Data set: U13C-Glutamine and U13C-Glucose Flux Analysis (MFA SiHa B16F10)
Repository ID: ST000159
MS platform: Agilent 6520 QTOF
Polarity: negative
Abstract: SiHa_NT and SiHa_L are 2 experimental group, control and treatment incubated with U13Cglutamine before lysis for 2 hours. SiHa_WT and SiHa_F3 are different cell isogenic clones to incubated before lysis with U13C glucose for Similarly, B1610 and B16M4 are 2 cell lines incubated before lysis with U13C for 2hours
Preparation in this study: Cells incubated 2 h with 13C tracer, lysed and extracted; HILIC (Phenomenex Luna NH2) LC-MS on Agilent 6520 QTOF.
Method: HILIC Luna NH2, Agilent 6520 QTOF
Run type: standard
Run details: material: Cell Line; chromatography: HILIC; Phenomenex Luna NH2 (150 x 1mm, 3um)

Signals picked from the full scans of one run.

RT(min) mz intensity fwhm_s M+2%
29.18 257.923 1.2e3 24 -
29.18 416.269 1.0e3 6 -
29.18 455.834 1.0e3 147 -
29.20 533.812 1.2e3 84 -
29.20 121.032 7.3e2 8 -
29.21 330.988 1.1e3 13 -
29.21 261.130 9.6e2 4 -
29.23 334.144 1.4e3 46 -
29.25 415.873 1.1e3 148 -
29.25 444.966 8.1e2 22 -
29.28 465.291 8.9e2 15 -
29.28 600.241 8.7e2 5 -
29.28 326.034 8.0e2 28 -
29.28 275.877 7.5e2 11 -
29.30 327.027 8.0e2 28 -
29.30 276.104 7.5e2 10 -
29.31 536.807 1.5e3 183 -
29.31 673.250 1.1e3 44 -
29.31 277.121 1.0e3 42 -
29.33 290.062 9.1e2 26 -
29.33 312.989 8.6e2 11 -
29.33 372.869 8.5e2 25 -
29.34 291.098 1.0e3 17 -
29.34 491.295 7.9e2 15 -
29.36 416.266 1.2e3 46 -
29.36 176.929 8.2e2 16 -
29.38 233.046 1.5e3 22 -
29.38 257.924 1.0e3 29 -
29.38 440.874 9.0e2 40 -
29.38 261.127 8.8e2 13 -
29.39 473.287 7.9e2 66 -
29.39 339.031 7.7e2 10 -
29.41 594.775 1.1e3 107 -
29.41 361.185 9.8e2 10 -
29.41 202.052 9.2e2 17 -
29.41 477.839 8.7e2 143 -
29.41 437.965 7.4e2 11 -
29.41 449.285 7.2e2 12 -
29.43 265.006 9.7e2 14 -
29.43 209.068 9.6e2 37 -
29.43 276.099 7.4e2 14 -
29.44 249.031 1.3e3 7 -
29.44 330.982 9.4e2 7 -
29.44 674.254 7.2e2 24 -
29.46 393.291 1.2e3 20 -
29.46 371.869 8.2e2 20 -
29.46 366.887 8.2e2 35 -
29.46 304.164 8.0e2 24 -
29.46 727.991 7.5e2 18 -
29.48 318.888 9.8e2 35 -
29.48 447.263 9.5e2 7 -
29.48 279.162 9.5e2 48 -
29.48 141.016 8.4e2 57 -
29.48 228.204 7.8e2 53 -
29.48 416.871 7.3e2 28 -
29.51 407.267 1.1e3 26 -
29.51 467.132 7.3e2 9 -
29.53 196.903 7.9e2 38 -
29.54 264.007 1.3e3 15 -
29.54 434.971 1.2e3 190 -
29.54 433.287 1.0e3 32 -
29.54 600.234 8.1e2 62 -
29.54 430.971 7.4e2 38 -
29.58 274.880 1.7e3 63 -
29.58 514.946 1.1e3 100 -
29.58 407.155 8.4e2 12 -
29.59 494.954 8.8e2 42 -
29.61 150.936 1.1e3 6 -
29.61 272.102 9.7e2 31 -
29.61 393.286 8.8e2 14 -
29.63 457.831 1.4e3 208 -
29.63 192.069 1.3e3 107 -
29.63 533.811 1.1e3 73 -
29.63 461.281 9.8e2 6 -
29.64 335.037 9.5e2 21 -
29.64 437.971 7.6e2 46 -
29.66 353.136 7.6e2 5 -
29.68 263.102 1.0e3 16 -
29.68 361.190 9.8e2 33 -
29.68 831.289 8.7e2 24 -
29.69 413.870 8.2e2 6 -
29.69 612.785 7.3e2 70 -
29.73 443.130 9.9e2 25 -
29.73 138.936 7.6e2 82 -
29.73 306.074 7.3e2 73 -
29.74 249.031 1.5e3 18 -
29.74 253.022 1.4e3 26 -
29.74 291.101 9.7e2 4 -
29.74 212.080 8.1e2 106 -
29.76 330.989 1.0e3 20 -
29.76 137.934 9.6e2 10 -
29.76 287.911 9.0e2 48 -
29.78 407.160 1.0e3 13 -
29.78 176.929 8.0e2 14 -
29.78 371.865 7.6e2 19 -
29.79 209.935 8.2e2 19 -
29.79 199.171 8.0e2 17 -
29.81 290.058 9.0e2 11 -
29.81 318.887 8.3e2 13 -
29.84 372.863 8.6e2 17 -
29.86 272.100 8.2e2 18 -
29.86 257.921 8.1e2 8 -
29.86 967.996 7.8e2 53 -
29.86 137.937 7.5e2 9 -
29.89 448.263 7.4e2 16 -
29.91 405.285 8.7e2 16 -
29.93 433.294 7.2e2 6 -
29.94 372.868 8.6e2 42 -
29.96 267.147 1.5e3 65 -
29.96 150.933 1.2e3 38 -
29.96 263.101 1.0e3 9 -
29.96 444.964 7.4e2 22 -
29.98 440.871 1.0e3 32 -
29.99 276.100 8.3e2 13 -
29.99 393.291 8.0e2 34 -
30.01 249.031 1.4e3 7 -
30.01 404.230 8.6e2 41 -
30.01 1176.237 8.4e2 20 -
30.01 327.030 8.3e2 21 -
30.01 553.817 7.8e2 40 -
30.03 253.019 1.6e3 24 -
30.03 432.263 9.4e2 14 -
30.03 329.091 7.6e2 30 -
30.04 186.975 1.2e3 15 -
30.04 318.887 9.9e2 15 -
30.04 290.060 7.9e2 44 -
30.04 274.052 7.3e2 43 -
30.06 255.235 1.7e3 8 -
30.08 829.286 1.4e3 44 -
30.08 442.129 7.7e2 12 -
30.09 326.032 1.6e3 12 -
30.09 418.077 1.4e3 3 -
30.09 120.037 1.3e3 54 -
30.09 311.904 9.2e2 25 -
30.09 353.859 8.3e2 41 -
30.09 351.092 7.8e2 9 -
30.09 436.082 7.8e2 15 -
30.13 291.101 1.0e3 9 -
30.13 353.134 7.2e2 13 -
30.14 371.867 8.2e2 55 -
30.14 361.185 7.6e2 15 -
30.16 202.054 1.2e3 27 -
30.16 330.992 7.8e2 15 -
30.19 795.312 1.4e3 60 -
30.19 552.818 1.3e3 111 -
30.19 326.029 1.1e3 22 -
30.19 831.284 1.0e3 42 -
30.19 276.101 9.7e2 7 -
30.19 214.915 8.2e2 8 -
30.21 196.995 8.5e2 47 -
30.23 286.100 8.3e2 72 -
30.24 318.151 1.1e3 9 -
30.26 475.296 8.4e2 17 -
30.28 214.913 1.2e3 90 -
30.29 443.135 9.1e2 12 -
30.29 479.174 8.5e2 11 -
30.29 442.134 8.2e2 22 -
30.29 380.901 7.3e2 37 -
30.31 265.006 9.4e2 19 -
30.31 461.288 7.7e2 68 -
30.31 272.105 7.3e2 5 -
30.33 259.924 9.1e2 6 -
30.34 356.994 1.6e3 119 -
30.34 518.847 1.1e3 172 -
30.34 415.872 9.4e2 59 -
30.36 120.039 1.2e3 20 -
30.36 416.872 7.3e2 30 -
30.38 137.937 9.0e2 10 -
30.39 318.148 1.2e3 142 -
30.39 399.862 8.5e2 78 -
30.41 233.043 1.5e3 14 -
30.41 209.068 1.2e3 78 -
30.41 141.015 7.6e2 26 -
30.41 312.988 7.3e2 15 -
30.43 249.029 1.4e3 16 -
30.43 430.835 1.2e3 47 -
30.43 517.089 1.0e3 86 -
30.43 358.879 8.5e2 53 -
30.43 354.856 8.0e2 22 -
30.44 257.923 9.5e2 33 -
30.44 209.933 8.2e2 43 -
30.44 202.056 8.1e2 21 -
30.46 311.901 7.8e2 18 -
30.48 261.057 7.5e2 49 -
30.48 335.039 7.5e2 19 -
30.51 409.242 1.1e3 8 -
30.51 175.164 7.7e2 8 -
30.53 364.886 8.7e2 7 -
30.61 361.188 1.1e3 21 -
30.63 177.041 1.7e3 84 -
30.63 272.099 7.8e2 16 -
30.66 241.214 1.0e3 10 -
30.66 958.971 8.1e2 37 -
30.68 274.881 1.1e3 62 -
30.68 440.873 8.1e2 47 -
30.69 202.052 7.7e2 15 -
30.71 409.238 1.3e3 7 -
30.71 171.138 1.2e3 61 -
30.73 176.929 8.1e2 53 -
30.74 432.261 1.0e3 26 -
